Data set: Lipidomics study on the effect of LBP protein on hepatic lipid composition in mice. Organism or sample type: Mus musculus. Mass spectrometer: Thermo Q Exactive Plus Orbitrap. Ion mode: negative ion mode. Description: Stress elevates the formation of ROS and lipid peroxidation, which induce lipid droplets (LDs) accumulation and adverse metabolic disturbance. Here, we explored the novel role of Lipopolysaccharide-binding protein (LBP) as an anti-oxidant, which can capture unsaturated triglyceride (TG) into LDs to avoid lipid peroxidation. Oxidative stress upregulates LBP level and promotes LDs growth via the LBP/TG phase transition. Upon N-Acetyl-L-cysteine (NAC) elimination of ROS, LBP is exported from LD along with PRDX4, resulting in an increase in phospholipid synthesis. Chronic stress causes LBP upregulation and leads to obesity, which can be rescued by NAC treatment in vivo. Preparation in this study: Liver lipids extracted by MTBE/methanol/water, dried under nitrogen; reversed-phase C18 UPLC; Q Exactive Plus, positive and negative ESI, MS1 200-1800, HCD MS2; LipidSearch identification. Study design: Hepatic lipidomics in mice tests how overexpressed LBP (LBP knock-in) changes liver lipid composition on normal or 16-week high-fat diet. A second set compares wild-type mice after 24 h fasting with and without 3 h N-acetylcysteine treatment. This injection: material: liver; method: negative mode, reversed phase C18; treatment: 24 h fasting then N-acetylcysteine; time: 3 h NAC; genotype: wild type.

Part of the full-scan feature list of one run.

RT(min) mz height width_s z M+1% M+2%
5.85 213.0764 6.3e4 19 - - -
5.85 228.1600 6.2e4 15 - - -
5.85 604.8725 6.1e4 7 2 108 -
5.85 211.1335 6.0e4 44 - - -
5.85 1175.4242 6.0e4 8 - - -
5.85 297.1527 5.9e4 11 - - -
5.85 626.4007 5.9e4 7 - - -
5.87 428.1873 1.1e6 14 1 29 -
5.87 634.4332 1.1e6 7 1 40 -
5.87 402.1634 1.0e6 10 1 32 36
5.87 650.4594 1.0e6 10 - - -
5.87 474.3621 6.0e5 7 1 29 -
5.87 461.1444 5.7e5 11 1 25 45
5.87 362.8754 5.4e5 7 1 20 -
5.87 232.9306 5.2e5 7 1 16 -
5.87 316.9477 4.7e5 11 - - -
5.87 243.0620 4.3e5 14 1 19 -
5.87 299.9190 4.1e5 7 - - -
5.87 459.1439 4.0e5 11 - - -
5.87 390.8706 3.5e5 7 1 27 -
5.87 446.9059 3.2e5 12 - - -
5.87 384.9352 3.2e5 12 - - -
5.87 460.1454 3.1e5 11 - - -
5.87 639.5390 2.7e5 5 1 30 -
5.87 229.9369 2.7e5 7 - - -
5.87 901.5454 2.3e5 29 1 61 -
5.87 741.4721 2.3e5 8 1 33 -
5.87 301.2248 2.1e5 7 - - -
5.87 538.1847 2.0e5 10 1 40 -
5.87 804.5197 2.0e5 11 - - -
5.87 582.8813 1.8e5 11 - - -
5.87 664.4607 1.7e5 8 1 66 -
5.87 418.1582 1.7e5 11 - - -
5.87 699.4325 1.6e5 11 1 49 -
5.87 683.4354 1.6e5 12 1 47 -
5.87 401.2714 1.5e5 8 - - -
5.87 624.4041 1.4e5 9 - - -
5.87 377.2727 1.4e5 15 - - -
5.87 256.9549 1.4e5 11 - - -
5.87 309.1736 1.4e5 12 - - -
